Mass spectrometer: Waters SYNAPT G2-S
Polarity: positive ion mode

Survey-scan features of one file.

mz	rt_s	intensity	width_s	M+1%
566.8850	1182	1.6e2	43	-
339.8333	1187	8.5e2	74	-
337.8605	1187	4.2e2	26	-
475.8112	1187	3.2e2	85	-
275.8914	1187	3.0e2	59	-
469.7565	1187	2.2e2	63	-
437.8223	1187	2.2e2	41	-
376.8513	1187	2.0e2	49	-
480.2732	1187	1.9e2	34	-
417.7797	1187	1.9e2	29	-
556.7254	1187	1.9e2	28	-
350.8923	1190	4.1e2	23	-
370.8381	1190	3.7e2	113	-
411.7953	1190	3.7e2	64	-
302.0761	1190	2.9e2	28	-
350.8236	1190	2.7e2	36	-
379.7935	1190	1.7e2	20	-
560.2647	1190	1.5e2	54	-
181.9328	1190	1.4e2	20	-
419.7936	1190	1.2e2	31	-
318.8567	1195	4.6e2	91	-
394.7878	1195	3.2e2	59	-
368.8297	1195	3.0e2	34	-
381.8221	1195	2.2e2	44	-
367.8422	1195	1.8e2	26	-
484.7606	1195	1.7e2	54	-
325.8712	1195	1.4e2	36	-
402.8071	1199	5.1e2	62	-
295.8731	1199	4.3e2	31	-
434.7803	1199	3.2e2	36	-
422.8532	1199	2.6e2	44	-
258.8872	1199	2.4e2	24	-
323.8290	1199	2.4e2	73	-
425.7988	1199	2.2e2	51	-
609.7098	1199	1.3e2	30	-
419.7794	1203	2.9e2	75	-
552.7526	1203	2.9e2	31	-
345.8521	1207	6.3e2	23	-
267.8758	1207	5.0e2	92	-
664.1738	1207	4.0e2	71	-
386.8435	1207	3.4e2	41	-
269.8757	1207	3.3e2	64	-
251.9009	1207	2.7e2	64	-
317.8207	1207	2.2e2	28	-
368.8421	1207	2.2e2	36	-
492.7767	1207	2.1e2	48	-
270.9761	1207	2.0e2	28	-
425.8304	1207	1.9e2	36	-
356.8094	1207	1.9e2	20	-
395.7920	1207	1.7e2	23	-
541.7519	1207	1.5e2	48	-
551.7377	1207	1.4e2	28	-
405.7923	1207	1.3e2	36	-
439.7917	1210	4.6e2	64	-
362.9222	1210	4.1e2	28	-
234.8611	1210	3.6e2	48	-
379.8165	1210	3.1e2	44	-
270.9096	1210	3.1e2	36	-
325.8288	1210	2.9e2	33	-
281.8620	1210	2.8e2	114	-
301.8502	1210	2.8e2	72	-
375.8523	1210	2.6e2	28	-
397.8321	1210	2.2e2	39	-
302.8906	1210	2.1e2	48	-
429.8025	1210	1.7e2	44	-
457.7900	1210	1.6e2	39	-
308.8734	1215	4.2e2	24	-
428.0342	1215	3.9e2	44	-
375.8129	1215	3.2e2	79	-
392.8244	1215	3.2e2	48	-
441.2972	1215	2.8e2	110	-
387.8068	1215	2.3e2	44	-
314.8420	1215	2.1e2	79	-
496.3401	1215	2.0e2	44	-
264.8654	1215	1.9e2	36	-
358.8089	1215	1.6e2	36	-
340.8092	1215	1.6e2	16	-
576.7300	1215	1.6e2	35	-
295.8697	1218	6.1e2	171	-
330.8482	1218	4.2e2	152	-
246.8604	1218	4.0e2	59	-
469.7917	1218	3.4e2	35	-
417.7754	1218	3.0e2	36	-
399.7929	1218	2.4e2	51	-
325.8639	1218	2.1e2	36	-
499.7591	1218	2.1e2	20	-
460.7691	1218	1.5e2	24	-
418.7745	1223	4.4e2	28	-
424.7932	1223	4.0e2	24	-
295.8358	1223	4.0e2	31	-
365.1013	1223	3.8e2	28	-
479.7421	1223	2.5e2	41	-
382.8330	1223	2.0e2	39	-
529.7536	1223	2.0e2	16	-
469.7837	1223	1.7e2	44	-
315.8507	1223	1.6e2	39	-
278.8951	1223	1.3e2	20	-
324.8336	1226	3.3e2	75	-
373.8120	1226	3.1e2	36	-
386.8016	1226	2.8e2	103	-
453.7794	1226	2.2e2	67	-
539.7427	1226	1.8e2	24	-
350.8299	1226	1.2e2	28	-
302.8851	1231	2.8e2	61	-
412.7966	1235	2.9e2	103	-
354.8725	1235	2.7e2	33	-
345.8475	1235	2.5e2	64	-
304.8950	1235	2.4e2	49	-
477.7758	1235	2.2e2	61	-
179.9191	1235	1.9e2	36	-
409.8270	1235	1.7e2	20	-
335.8682	1238	6.1e2	36	-
258.8877	1238	4.8e2	20	-
552.7461	1238	3.4e2	167	-
242.9242	1238	2.5e2	92	-
411.7572	1238	2.3e2	72	-
536.7388	1238	1.7e2	41	-
354.8333	1238	1.3e2	31	-
396.7921	1243	4.8e2	61	-
355.0726	1243	3.1e2	113	-
266.9156	1243	2.7e2	56	-
381.8132	1243	2.4e2	28	-
394.7950	1243	2.4e2	33	-
395.7926	1243	2.2e2	52	-
270.9155	1243	2.1e2	15	-
439.8193	1243	2.1e2	36	-
438.8347	1243	1.9e2	36	-
462.7770	1243	1.6e2	28	-
391.8034	1243	1.4e2	72	-
357.8427	1246	6.5e2	110	-
314.8755	1246	5.6e2	24	-
241.8827	1246	4.0e2	79	-
245.8951	1246	3.7e2	59	-
236.9362	1246	3.1e2	28	-
270.9057	1246	2.9e2	64	-
297.8724	1246	2.7e2	56	-
370.8306	1246	2.5e2	51	-
316.8650	1246	2.5e2	36	-
412.7618	1246	2.2e2	41	-
403.8066	1246	1.9e2	24	-
388.8325	1246	1.6e2	28	-
352.8339	1246	1.5e2	84	-
414.2651	1251	5.4e2	36	-
309.8609	1251	3.4e2	56	-
417.8130	1251	2.4e2	28	-
319.8176	1251	2.0e2	31	-
314.8450	1251	1.9e2	20	-
347.8456	1254	3.2e2	56	-
357.8368	1254	3.1e2	33	-
206.9009	1254	3.1e2	36	-
337.8572	1254	3.0e2	69	-
248.8815	1254	2.3e2	39	-
373.8197	1254	2.2e2	56	-
461.7767	1254	2.0e2	31	-
263.8642	1254	1.7e2	44	-
327.8462	1254	1.5e2	28	-
418.7677	1254	1.5e2	20	-
461.7690	1259	2.4e2	52	-
459.7986	1259	2.3e2	28	-
425.8272	1259	2.3e2	39	-
387.8116	1259	1.8e2	33	-
308.8691	1263	5.1e2	39	-
269.9064	1263	4.6e2	67	-
310.8716	1263	4.5e2	52	-
297.8362	1263	3.8e2	36	-
470.7963	1263	3.5e2	92	-
245.8906	1263	3.3e2	51	-
309.8519	1263	3.3e2	116	-
331.8476	1263	3.0e2	92	-
332.8495	1263	2.6e2	41	-
235.8774	1263	2.3e2	31	-
511.7451	1263	2.2e2	28	-
291.8640	1263	2.1e2	28	-
447.7738	1263	1.7e2	31	-
209.9282	1266	7.1e2	64	-
313.8808	1266	7.0e2	179	-
270.9159	1266	4.2e2	31	-
289.8599	1266	3.8e2	87	-
354.8660	1266	3.7e2	75	-
408.8240	1266	3.6e2	76	-
257.8895	1266	2.7e2	39	-
170.9274	1266	2.4e2	36	-
281.0987	1266	2.3e2	36	-
480.7758	1266	2.1e2	52	-
317.8200	1266	1.9e2	24	-
277.8654	1266	1.5e2	39	-
295.8367	1271	4.6e2	67	-
391.8125	1271	3.5e2	184	-
428.0384	1271	3.1e2	36	-
430.9107	1271	2.9e2	103	-
453.7858	1271	2.2e2	43	-
173.8707	1271	2.1e2	56	-
424.7931	1271	2.1e2	56	-
554.7438	1271	1.9e2	48	-
445.8013	1271	1.4e2	36	-
308.8638	1274	5.6e2	77	-
318.8567	1274	5.0e2	61	-
340.8406	1274	3.7e2	39	-
207.9035	1274	3.6e2	92	-
174.9384	1274	3.1e2	120	-
257.8823	1274	3.1e2	36	-
235.8714	1274	2.7e2	69	-
264.9007	1274	2.5e2	36	-
432.7826	1274	2.3e2	48	-
319.8567	1274	2.3e2	36	-
357.8068	1274	2.3e2	128	-
602.7332	1274	1.4e2	24	-
467.7893	1279	3.0e2	80	-
385.8033	1279	2.9e2	167	-
418.8812	1279	2.6e2	39	-
379.7925	1279	2.4e2	31	-
239.8786	1279	2.3e2	59	-
409.8220	1279	2.0e2	16	-
422.8522	1279	1.8e2	39	-
369.8361	1282	6.3e2	51	-
257.1454	1282	4.2e2	31	-
386.8388	1282	3.8e2	28	-
270.9101	1282	3.4e2	63	-
264.8638	1282	3.3e2	39	-
387.8403	1282	3.1e2	79	-
170.9780	1282	3.0e2	48	-
320.8653	1282	2.4e2	31	-
302.8485	1282	2.1e2	41	-
449.7782	1282	1.9e2	41	-
375.8440	1282	1.9e2	28	-
276.9056	1282	1.8e2	33	-
507.7584	1282	1.3e2	31	-
235.1689	1287	3.1e2	12	-
387.8036	1287	2.0e2	23	-
371.8344	1287	1.8e2	23	-
468.7557	1287	1.8e2	31	-
320.8582	1287	1.6e2	31	-
262.8641	1290	5.8e2	23	-
218.8636	1290	3.2e2	36	-
262.9226	1290	2.8e2	144	-
229.1398	1290	2.8e2	92	-
213.8878	1290	2.4e2	108	-
302.8554	1290	2.4e2	64	-
364.8607	1290	2.3e2	28	-
319.8489	1290	1.8e2	39	-
371.8070	1290	1.7e2	51	-
356.9094	1290	1.7e2	36	-
282.8714	1290	1.5e2	31	-
194.1173	1294	9.8e2	39	-
385.8361	1294	6.3e2	56	-
328.8789	1294	5.8e2	51	-
392.8148	1294	4.8e2	76	-
218.8672	1294	4.1e2	72	-
337.8629	1294	3.9e2	135	-
194.9086	1294	3.3e2	80	-
461.7742	1294	2.8e2	39	-
434.7757	1294	2.4e2	79	-
457.7664	1294	2.2e2	25	-
263.8690	1294	1.8e2	23	-
293.8744	1294	1.8e2	39	-
375.8519	1299	3.9e2	24	-
389.8152	1299	3.3e2	59	-
347.8564	1299	2.7e2	52	-
412.7660	1299	2.1e2	28	-
309.8656	1302	5.3e2	76	-
178.9088	1302	3.1e2	44	-
367.8007	1302	2.1e2	84	-
270.9780	1302	1.9e2	59	-
149.9274	1302	1.5e2	44	-
369.8321	1307	8.3e2	116	-
334.8215	1307	3.6e2	84	-
424.8948	1307	3.2e2	168	-
407.7868	1307	2.3e2	72	-
419.7821	1307	2.2e2	23	-
276.9097	1307	2.1e2	35	-
373.8101	1307	1.9e2	51	-
462.7775	1307	1.6e2	76	-
247.8910	1310	4.3e2	31	-
171.1488	1310	3.8e2	44	-
209.9323	1310	3.6e2	48	-
397.7947	1310	3.3e2	59	-
267.8799	1310	2.7e2	31	-
485.7621	1310	1.9e2	28	-
308.8327	1310	1.7e2	52	-
414.2656	1315	5.2e2	25	-
394.7929	1315	2.9e2	43	-
412.7996	1315	2.9e2	92	-
382.8329	1315	2.2e2	20	-
235.1693	1315	2.2e2	23	-
417.8133	1315	2.1e2	48	-
218.9286	1318	8.0e2	148	-
267.8721	1318	5.1e2	84	-
255.8781	1318	5.0e2	64	-
347.8517	1318	4.9e2	48	-
345.8546	1318	4.8e2	131	-
429.2416	1318	4.2e2	28	-
363.8660	1318	3.4e2	31	-
435.7893	1318	2.6e2	52	-
475.8085	1318	2.6e2	64	-
273.8889	1318	2.2e2	64	-
193.9300	1318	2.0e2	48	-
454.7847	1318	1.5e2	23	-
218.8683	1322	4.6e2	28	-
280.8651	1322	4.2e2	23	-
269.8780	1322	2.7e2	56	-
286.8802	1322	2.7e2	164	-
169.9331	1322	2.6e2	67	-
197.9113	1322	2.4e2	20	-
280.9077	1322	2.3e2	95	-
130.0505	1322	2.3e2	28	-
563.7348	1322	2.1e2	33	-
141.9832	1322	1.9e2	31	-
219.0560	1322	1.9e2	64	-
365.8174	1322	1.8e2	56	-
307.0443	1322	1.8e2	36	-
329.8413	1326	7.6e2	28	-
262.8614	1326	7.4e2	39	-
302.0785	1326	5.4e2	76	-
365.1011	1326	5.1e2	56	-
329.8729	1326	3.5e2	28	-
290.8635	1326	3.5e2	15	-
314.8472	1326	2.9e2	36	-
255.8811	1326	2.6e2	36	-
319.8526	1326	2.4e2	39	-
484.7563	1326	2.3e2	56	-
315.8544	1326	1.9e2	33	-
438.8235	1326	1.7e2	44	-
299.8334	1326	1.4e2	59	-
275.8892	1330	5.6e2	76	-
234.8646	1330	4.3e2	84	-
156.8921	1330	3.7e2	28	-
330.8475	1330	3.5e2	56	-
266.9167	1330	2.4e2	64	-
411.7585	1330	2.3e2	59	-
501.7587	1330	2.3e2	23	-
270.9753	1330	1.9e2	84	-
252.8996	1330	1.8e2	28	-
296.8677	1330	1.7e2	64	-
379.8307	1330	1.3e2	36	-
314.8753	1335	4.4e2	128	-
310.8688	1335	3.7e2	97	-
304.8925	1335	3.5e2	71	-
505.8102	1335	1.7e2	41	-
431.8033	1335	1.4e2	20	-
324.8300	1338	4.1e2	39	-
375.8455	1338	3.1e2	35	-
331.8456	1338	3.0e2	24	-
312.8396	1338	2.5e2	116	-
188.9384	1338	2.5e2	39	-
470.7907	1338	2.4e2	23	-
319.8177	1338	2.3e2	36	-
305.8639	1338	2.2e2	67	-
307.0820	1338	2.2e2	59	-
219.8602	1338	2.2e2	120	-
507.7496	1338	1.9e2	51	-
224.1267	1338	1.8e2	36	-
303.8855	1338	1.7e2	51	-
401.8070	1343	4.1e2	64	-
280.8715	1343	3.4e2	23	-
430.9079	1343	3.0e2	61	-
317.8179	1343	2.2e2	25	-
346.8513	1343	2.1e2	52	-
425.7878	1343	1.8e2	36	-
453.7834	1343	1.8e2	56	-
576.2319	1343	1.7e2	36	-
508.7484	1343	1.4e2	36	-
407.8227	1346	5.2e2	31	-
347.8151	1346	3.2e2	84	-
397.7988	1346	2.7e2	36	-
296.8982	1346	2.1e2	64	-
462.2668	1346	1.9e2	44	-
367.8282	1350	6.5e2	76	-
140.9612	1350	5.6e2	39	-
360.8813	1350	4.7e2	31	-
257.1475	1350	4.0e2	99	-
166.9581	1350	3.7e2	39	-
168.9265	1350	2.9e2	36	-
314.8453	1350	2.8e2	39	-
463.7742	1350	2.4e2	20	-
391.8110	1350	2.3e2	23	-
280.9062	1350	2.3e2	20	-
297.8743	1350	2.3e2	69	-
356.9066	1350	2.2e2	48	-
284.8798	1350	2.1e2	28	-
100.9574	1350	1.9e2	39	-
364.8604	1350	1.6e2	43	-
295.8348	1354	4.5e2	39	-
411.7926	1354	4.2e2	39	-
291.8570	1354	2.9e2	23	-
316.8680	1354	2.8e2	64	-
206.9024	1354	2.5e2	28	-
386.8418	1354	2.3e2	56	-
262.8595	1358	8.1e2	25	-
429.2419	1358	4.6e2	84	-
347.8539	1358	4.4e2	115	-
173.0787	1358	3.1e2	39	-
257.8889	1358	2.6e2	52	-
419.7760	1358	2.5e2	64	-
165.9390	1358	2.3e2	48	-
250.9135	1358	1.6e2	36	-
350.8914	1363	4.8e2	99	-
251.8996	1363	3.3e2	123	-
345.8483	1363	2.3e2	48	-
389.8164	1363	2.2e2	39	-
441.2945	1363	1.9e2	35	-
